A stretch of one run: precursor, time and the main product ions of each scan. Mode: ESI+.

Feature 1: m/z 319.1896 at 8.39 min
93.0697	16
95.0855	21
105.0696	15
107.0855	20
119.0854	19
121.1010	18
123.0802	25
129.0185	13
133.1009	19
135.0803	14
145.1009	16
149.0959	14
157.1009	23
159.1168	23
161.0961	15
171.1164	21
173.1323	15
175.1117	14
185.1317	15
199.1477	18
201.1268	16
213.1277	16
213.1635	15
217.1215	14
227.1430	22
245.1527	14
255.1736	21
259.1689	25
273.1486	15
273.1827	20
278.1436	20
283.1686	26
287.1637	21
301.1426	16
301.1788	49
319.1895	100

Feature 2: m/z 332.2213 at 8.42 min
85.0648	74
162.1275	6
230.1537	9
248.1642	100
314.2111	6
332.2215	88

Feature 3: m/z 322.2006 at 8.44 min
83.0492	6
105.0694	3
107.0854	2
119.0853	9
159.1165	2
173.0962	3
187.1114	8
189.1273	4
227.1429	6
241.1580	6
245.1531	2
259.1687	3
269.1524	5
287.1634	100
304.1919	2
305.1736	28
322.2011	12

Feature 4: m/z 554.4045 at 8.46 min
81.0700	1
83.0854	1
93.0698	2
95.0854	6
102.0547	2
105.0698	2
107.0853	2
110.0964	3
112.0753	1
119.0854	3
121.1009	2
133.1009	2
135.1169	1
138.0909	2
147.1166	2
149.1323	1
156.1017	10
159.1165	2
198.1486	1
210.1488	1
210.1851	1
220.1694	2
238.1798	7
240.1582	2
266.2103	3
284.2209	2
294.2059	5
312.2160	11
426.3340	2
444.3465	7
462.3575	8
480.3680	5
500.3725	6
518.3832	16
536.3939	21
554.4045	100

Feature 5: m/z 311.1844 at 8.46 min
107.0489	3
109.1010	3
121.1009	3
125.0597	3
127.0753	6
163.1117	8
181.1221	6
191.1066	4
209.1170	100
237.1118	72
247.1693	2
255.1221	13
265.1794	30
293.1741	22
311.1865	20

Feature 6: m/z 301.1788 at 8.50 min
81.0698	4
93.0696	5
95.0854	6
107.0853	5
119.0853	8
123.0803	4
131.0854	6
133.1010	7
135.0800	5
145.1011	5
147.0804	5
157.1013	8
159.0802	4
159.1166	4
169.1010	6
171.1164	8
173.0962	5
173.1325	5
181.1005	6
183.1167	6
185.1322	5
195.1162	8
197.1328	10
199.1119	9
201.1269	4
213.1272	5
223.1476	4
237.1631	15
241.1215	6
241.1585	4
255.1382	6
255.1745	10
265.1580	10
283.1326	7
283.1687	36
301.1786	100

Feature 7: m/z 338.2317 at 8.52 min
81.0700	38
93.0699	28
95.0854	52
107.0854	47
109.0647	61
109.1012	82
119.0853	100
121.1011	27
123.1168	11
131.0855	11
133.1009	12
135.1164	38
137.0959	43
145.1013	34
147.1165	13
151.0755	20
154.1223	11
159.1167	35
161.1324	13
171.1164	11
173.1325	26
177.0898	12
215.1794	29
217.1944	23
232.2053	23
243.1372	14
243.1742	13
274.2170	22
275.1633	31
285.1841	28
303.1584	60
303.1945	39
320.2222	58
321.1691	58
321.2055	34
338.2327	82

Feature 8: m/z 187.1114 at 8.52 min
81.0699	2
83.0856	4
88.0215	20
91.0541	71
105.0696	3
109.0646	8
115.0543	10
117.0696	2
121.0645	4
123.0800	3
129.0695	13
131.0853	4
145.1008	8
153.0696	10
154.0784	2
155.0853	76
159.0803	9
159.1165	4
169.1003	2
172.0880	2
187.1115	100

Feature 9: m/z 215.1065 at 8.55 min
81.0698	10
91.0541	62
93.0699	6
95.0854	17
105.0697	9
109.0647	14
109.1010	8
111.0440	15
117.0696	42
119.0855	7
125.0958	4
129.0694	6
132.8890	6
133.1005	8
137.0595	11
141.0696	7
145.1006	4
153.0910	4
155.0701	28
155.0852	41
156.0934	4
157.1001	5
159.0806	4
159.1169	7
165.0694	4
169.1006	10
171.1165	4
173.0965	13
173.1323	4
183.0799	19
187.0748	9
187.1115	16
197.0591	16
197.0965	14
197.1324	4
215.1066	100

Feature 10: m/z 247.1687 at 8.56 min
81.0700	32
83.0490	19
93.0697	24
95.0853	20
105.0697	44
107.0856	20
109.0647	41
109.1011	14
119.0855	29
121.1010	16
131.0855	32
133.1009	21
143.0847	18
145.1010	38
147.1163	25
149.0960	18
155.0847	24
157.1010	26
159.0801	14
159.1168	55
169.1010	23
171.1165	15
173.0958	18
173.1321	17
177.1273	15
185.1323	15
187.1120	30
187.1477	45
201.1270	36
201.1638	18
205.1218	14
205.1584	46
211.1472	29
229.1226	32
229.1581	44
247.1691	100

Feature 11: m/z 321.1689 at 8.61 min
93.0696	17
95.0855	21
107.0853	29
109.0647	22
109.1009	21
119.0854	30
121.0647	18
121.1013	26
123.0801	29
133.1009	25
135.0800	19
145.1011	21
147.1165	21
149.0958	20
157.1010	21
159.1167	31
161.0950	22
171.1167	22
173.0966	18
173.1323	21
175.1115	18
187.1114	20
197.1322	17
205.1213	25
215.1428	19
217.1225	32
219.1375	26
243.1372	19
257.1532	25
261.1480	34
275.1634	32
285.1476	20
285.1848	27
303.1579	46
303.1942	38
321.1681	100

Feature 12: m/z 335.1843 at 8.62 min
81.0700	17
95.0852	20
97.0284	23
105.0696	14
107.0854	24
109.0646	15
109.1008	19
119.0855	16
121.1012	17
123.0804	13
131.0854	12
133.1010	15
135.0802	13
145.1008	15
147.1167	14
157.1005	14
159.1172	17
161.0958	15
171.1169	14
173.1325	11
187.1117	12
197.1323	12
201.1272	13
215.1424	15
233.1169	27
257.1524	11
271.1688	20
275.1631	13
289.1790	16
299.1631	18
299.1996	19
303.1580	34
317.1744	28
317.2111	22
318.1762	19
335.1838	100

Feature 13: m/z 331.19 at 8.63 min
81.0698	3
93.0697	3
95.0489	3
95.0852	3
97.0644	3
105.0694	3
107.0855	4
109.0644	3
109.1009	3
113.0595	11
119.0849	4
123.0800	2
131.0851	3
133.1007	3
135.0803	3
137.0957	2
145.1012	4
157.1010	3
159.1163	4
161.0957	3
171.1164	4
173.0958	3
183.1162	3
187.1112	2
197.1321	3
211.1115	3
215.1430	2
239.1420	2
253.1577	2
267.1732	4
271.1691	4
285.1478	2
285.1833	6
295.1677	4
313.1784	10
331.1874	100

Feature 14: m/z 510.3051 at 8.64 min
79.0544	13
81.0697	16
91.0541	15
93.0699	33
95.0490	12
95.0853	14
102.0548	13
105.0698	23
107.0854	26
109.1012	10
117.0700	11
119.0855	19
121.0647	53
131.0854	10
133.1009	19
135.0804	32
135.1165	11
137.0960	12
143.0852	13
145.1010	17
147.0804	10
147.1167	14
153.0907	22
159.1168	19
161.0961	10
163.0752	15
183.1166	10
185.1317	11
187.1119	19
205.1216	14
420.2527	12
438.2624	25
456.2738	39
474.2838	85
492.2949	100
510.3051	59

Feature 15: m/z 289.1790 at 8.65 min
85.0284	10
95.0854	9
105.0695	10
107.0853	12
109.0646	10
109.1010	10
119.0853	13
121.0647	9
133.1010	16
135.0800	12
145.1010	15
147.0798	10
147.1163	9
151.0751	47
157.1006	10
159.1165	10
171.1167	15
183.1169	10
185.1324	14
187.1121	15
187.1480	12
197.1329	9
201.1270	11
205.1224	9
211.1478	9
213.1270	14
215.1064	9
225.1629	12
229.1229	12
229.1584	16
231.1368	11
243.1371	11
243.1743	18
271.1332	13
271.1687	60
289.1790	100

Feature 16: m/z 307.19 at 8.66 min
81.0699	20
93.0696	21
95.0854	31
99.0440	100
105.0697	19
107.0854	22
109.0648	28
109.1010	26
111.0802	19
119.0854	19
121.1012	30
123.0800	20
133.1011	21
135.0805	18
145.1012	33
147.1169	18
149.0956	22
151.0755	17
159.1163	26
163.1122	23
173.1319	23
175.1105	20
177.0909	17
187.1106	28
189.1267	19
201.1268	20
215.1068	19
231.1380	20
243.1737	43
247.1327	17
249.1481	18
261.1840	35
271.1689	38
289.1438	17
289.1792	65
307.1891	96

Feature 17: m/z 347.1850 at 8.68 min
81.0698	13
93.0697	14
95.0489	11
95.0854	15
105.0697	16
107.0853	19
109.0651	16
109.1012	16
119.0852	15
121.1008	12
131.0855	13
133.1006	17
135.0801	10
143.0853	14
145.1010	15
149.0962	12
157.1013	20
159.1169	15
171.1165	14
173.0959	11
175.1117	12
183.1164	10
193.0855	12
203.1064	14
241.1582	14
255.1743	11
269.1539	11
283.1688	32
287.1632	17
301.1788	26
311.1624	30
311.1994	10
315.1565	13
329.1735	60
329.2112	15
347.1833	100

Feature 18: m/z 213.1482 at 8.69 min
81.0699	5
83.0855	9
88.0755	4
93.0698	4
95.0854	3
97.0646	2
99.0802	4
107.0852	3
109.0646	6
109.1011	3
111.0802	5
121.1009	4
125.0597	3
127.0752	100
129.0472	3
135.1166	4
139.0750	15
139.1114	2
145.0425	6
149.1323	3
153.1280	2
167.1432	4
171.1378	4
172.1692	2
177.1268	3
195.1377	65

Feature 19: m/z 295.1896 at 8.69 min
81.0697	10
91.0542	10
95.0854	15
105.0697	14
107.0854	21
109.0647	11
109.1010	13
111.0438	10
119.0855	28
121.1009	25
123.0803	22
133.1010	27
135.1165	10
137.0595	15
137.0959	10
147.0802	11
147.1166	25
149.0960	38
151.1474	9
157.1012	12
159.1168	13
161.0958	30
163.1114	18
165.1271	15
175.1115	43
179.1067	14
189.1274	14
193.1223	24
203.1062	19
221.1168	62
231.1740	31
239.1266	11
249.1844	100
259.1686	15
267.1955	13
277.1790	94

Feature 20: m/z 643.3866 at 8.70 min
89.0596	3
133.0854	3
214.1591	10
256.2060	6
589.3972	3
607.4105	100
643.3928	28

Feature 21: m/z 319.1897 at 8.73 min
81.0698	18
83.0492	16
93.0698	19
95.0856	23
99.0437	15
107.0852	28
109.0646	18
109.1011	25
119.0855	25
121.1012	23
123.0801	15
129.0180	24
133.1012	20
145.1010	18
147.0800	15
157.1006	25
159.1166	23
161.0962	21
163.0753	17
171.1165	25
185.0805	15
199.1113	14
199.1475	16
213.1631	19
227.1431	18
231.1372	15
255.1745	22
259.1323	18
259.1689	16
273.1488	15
273.1842	41
283.1689	30
287.1639	24
301.1431	19
301.1789	71
319.1893	100

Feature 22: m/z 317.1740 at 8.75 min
81.0699	15
91.0541	10
93.0698	33
95.0855	11
105.0700	14
107.0853	17
109.0648	11
109.1012	16
119.0855	18
121.1012	16
131.0854	10
133.1013	16
135.0803	12
143.0855	13
145.1015	17
147.1168	11
149.0958	11
157.1010	10
159.1167	15
161.0963	13
171.1165	16
173.0961	12
175.1118	11
183.1168	15
185.1326	9
199.1118	11
211.1481	11
215.1432	9
229.1221	9
239.1429	13
253.1584	13
257.1542	17
271.1687	23
299.1635	38
299.1995	18
317.1730	100

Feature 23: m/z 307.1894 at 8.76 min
81.0699	19
93.0698	19
95.0855	23
99.0439	19
105.0698	18
107.0854	29
109.0647	35
109.1010	19
119.0856	32
121.1009	27
123.0805	21
133.1010	25
135.0801	18
135.1167	17
145.1012	27
149.0960	23
157.1013	17
159.1169	18
161.0959	18
173.0956	18
173.1323	18
175.1113	27
185.1325	18
187.1116	19
189.1275	19
229.1577	21
231.1380	18
243.1737	25
245.1901	18
247.1693	22
261.1485	17
261.1847	19
271.1685	33
289.1430	18
289.1795	54
307.1870	100

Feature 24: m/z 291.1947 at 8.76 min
93.0696	13
95.0855	17
97.0646	39
105.0697	21
107.0851	16
109.0646	22
109.1009	15
111.0804	15
119.0854	22
121.1013	16
123.0802	13
131.0856	13
133.1008	25
135.0802	19
137.0961	15
145.1011	21
157.1012	19
159.1166	18
161.0959	16
171.1165	22
173.1321	26
175.1116	19
177.0905	26
185.1326	13
189.1270	20
215.1428	54
217.1214	13
227.1425	14
231.1383	15
231.1730	17
233.1534	18
245.1530	20
255.1738	21
273.1485	26
273.1844	100
291.1946	95

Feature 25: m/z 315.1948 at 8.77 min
81.0699	10
93.0696	8
105.0697	10
107.0854	13
109.0648	8
109.1008	8
119.0855	13
123.0802	8
131.0855	8
133.1011	8
135.0803	9
145.1009	10
157.1008	12
159.1165	12
161.0964	8
171.1165	9
173.0959	8
173.1323	7
183.1169	7
185.1327	10
195.1167	9
209.1323	9
211.1476	10
213.1274	9
237.1634	8
251.1428	8
251.1786	7
255.1382	10
269.1537	13
269.1884	13
279.1367	7
279.1740	8
288.1947	8
297.1483	10
297.1841	29
315.1946	100

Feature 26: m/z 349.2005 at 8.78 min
81.0698	12
83.0490	14
93.0699	17
95.0854	14
97.0647	12
105.0696	18
107.0852	20
109.0646	12
109.1010	16
113.0594	13
119.0855	17
121.1008	18
123.0802	16
131.0853	13
133.1010	16
137.0961	14
145.1011	15
147.1169	12
153.0154	20
157.1010	12
159.1166	16
171.1163	15
173.0961	12
173.1327	18
185.1322	13
201.1274	15
225.1635	12
229.1225	17
257.1530	14
271.1699	18
285.1850	43
289.1798	14
303.1951	16
313.1787	36
331.1894	55
349.1996	100

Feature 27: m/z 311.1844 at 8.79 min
81.0698	6
83.0494	4
93.0697	5
95.0855	6
107.0852	11
109.0647	8
109.1012	7
119.0853	7
121.1010	8
123.0805	5
125.0959	5
131.0848	4
133.1009	5
137.0958	8
145.1009	6
149.0961	9
153.0909	5
159.1169	6
163.1115	5
165.0910	3
173.0960	12
173.1323	3
175.1111	6
191.1063	9
201.0905	16
209.1173	6
215.1424	3
219.1012	14
233.1535	8
247.1687	18
257.1536	5
265.1805	3
275.1636	100
275.1940	4
293.1753	27
294.1770	5

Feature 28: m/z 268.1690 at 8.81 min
145.0884	7
146.0961	3
148.1120	3
158.0964	8
159.1042	14
160.1116	3
172.1123	2
174.1275	81
268.1691	100

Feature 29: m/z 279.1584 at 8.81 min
93.0697	12
95.0853	15
99.0439	9
105.0698	10
107.0852	17
109.0646	13
109.1010	10
119.0855	15
121.1012	13
123.0804	11
131.0851	10
133.1010	15
135.0805	10
135.1165	7
145.1013	13
147.1167	9
149.0232	47
149.0961	10
159.1163	19
161.0956	12
163.0751	10
163.1115	11
165.0912	8
173.1324	16
177.0908	8
191.1430	8
201.1276	12
215.1425	8
219.1377	100
223.1330	9
233.1527	20
243.1380	12
247.1322	9
261.1484	27
261.1840	11
279.1566	71

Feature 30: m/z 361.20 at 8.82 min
81.0698	15
93.0697	14
95.0853	15
105.0699	16
107.0854	16
109.0647	15
109.1011	15
119.0853	13
121.1011	11
123.0804	11
129.0181	14
131.0855	6
133.1009	11
135.0803	13
145.1014	14
147.0798	6
149.0959	11
157.1014	12
159.1172	13
171.1166	14
177.0914	6
185.0812	7
197.1325	6
241.1577	6
255.1380	6
283.1680	7
297.1844	20
301.1790	7
315.1940	13
325.1792	17
325.2163	14
329.1715	6
343.1527	13
343.1898	36
343.2276	12
361.1990	100

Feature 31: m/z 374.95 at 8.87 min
220.9832	26
222.9811	26
301.8988	100
357.2056	2
374.9520	8

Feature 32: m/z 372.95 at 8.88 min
93.0696	4
95.0852	3
107.0853	4
109.0645	3
109.1012	3
119.0855	3
140.1066	5
157.1013	3
158.1173	22
159.1170	3
161.0958	3
171.1172	3
176.1278	10
220.9832	57
299.9009	100
310.2370	4
327.1936	4
328.2474	23
341.9112	3
355.1896	6
355.2261	2
372.9541	8

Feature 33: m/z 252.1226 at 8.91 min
178.0494	3
196.0601	92
224.0915	89
252.1225	100

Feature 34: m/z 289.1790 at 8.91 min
81.0699	10
95.0852	10
107.0855	11
109.0644	13
109.1010	13
119.0852	14
121.1008	12
123.0801	11
133.1010	12
135.0799	12
145.1011	15
147.0800	10
149.0595	15
149.0959	10
151.0751	24
157.1011	9
159.1166	14
161.0958	10
171.1169	12
173.0957	13
173.1324	10
183.1167	12
185.1328	11
187.1122	15
189.1275	13
197.1315	12
201.1262	12
213.1272	11
229.1231	12
229.1580	19
231.1374	13
243.1376	10
243.1741	15
253.1581	10
271.1682	67
289.1787	100

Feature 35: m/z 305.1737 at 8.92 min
81.0699	11
83.0855	11
93.0699	9
95.0854	12
105.0699	9
107.0853	17
109.0646	33
109.1012	12
113.0595	29
114.0627	15
119.0851	14
121.0645	11
121.1010	11
123.0805	8
133.1009	12
135.0801	11
145.1010	17
147.1169	11
151.0753	12
157.1013	11
159.1169	17
161.0958	11
171.1164	12
173.1320	11
185.1333	9
187.1115	12
203.1067	11
229.1227	9
241.1588	14
245.1532	23
259.1696	21
263.1641	9
269.1541	13
287.1646	34
287.2007	13
305.1742	100

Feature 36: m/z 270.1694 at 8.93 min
107.0852	3
109.1010	4
121.1009	17
123.0802	11
133.1011	3
137.0958	8
147.1166	3
149.0956	4
149.1323	4
161.0595	2
161.1323	21
167.1066	8
177.0907	3
179.0700	9
179.1426	2
189.1269	3
191.1429	2
193.1225	3
195.1010	4
197.0808	3
207.1380	4
217.1222	21
217.1555	4
235.1325	21
235.1675	4
253.1429	100
270.1684	12

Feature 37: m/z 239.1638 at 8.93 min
81.0699	11
83.0490	5
85.0645	5
93.0698	8
95.0852	15
97.0644	5
105.0333	12
105.0694	5
107.0854	9
109.0643	6
109.1010	100
119.0854	10
121.0643	5
121.1011	9
123.0803	11
123.1165	7
133.1010	10
135.0801	10
137.0959	82
139.0750	6
141.1269	5
147.0798	5
151.1112	5
155.1060	9
161.0957	7
163.0755	12
165.0907	9
175.1476	7
179.1072	9
183.1007	6
193.1215	10
193.1585	13
194.1897	6
221.1165	7
221.1532	31
239.1634	63

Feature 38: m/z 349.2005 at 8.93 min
85.0647	13
93.0696	21
95.0854	23
105.0696	17
107.0856	17
109.0646	15
109.1008	26
113.0597	17
119.0853	25
121.1009	17
123.0799	18
131.0855	14
133.1006	18
135.0806	15
137.0959	13
145.1010	22
147.1165	13
149.0957	16
157.1011	18
159.1167	18
161.0962	15
171.1164	17
173.0959	13
173.1320	17
175.1116	14
185.0962	13
185.1322	15
203.1063	17
233.1178	24
285.1843	26
289.1789	13
313.1791	27
313.2161	15
331.1893	49
332.1922	19
349.1999	100

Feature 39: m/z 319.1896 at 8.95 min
81.0698	15
93.0698	13
95.0853	14
105.0697	17
107.0853	19
109.0646	15
119.0854	24
121.1009	19
123.0802	13
129.0180	21
131.0852	17
133.1012	18
135.0797	17
135.1167	11
145.1008	25
147.0805	11
157.1006	20
159.1173	17
161.0960	15
171.1166	19
173.0956	13
175.1119	16
185.1320	18
189.1266	17
199.1481	14
213.1632	12
227.1427	14
241.1587	14
255.1738	13
273.1483	14
273.1841	32
283.1686	23
301.1431	13
301.1787	53
301.2151	16
319.1889	100

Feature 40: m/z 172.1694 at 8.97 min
81.0698	1
83.0853	1
85.1010	1
88.0756	20
89.0706	1
95.0855	1
100.0755	1
102.0912	11
109.1010	4
116.1067	3
130.9662	1
148.9767	2
172.1693	100
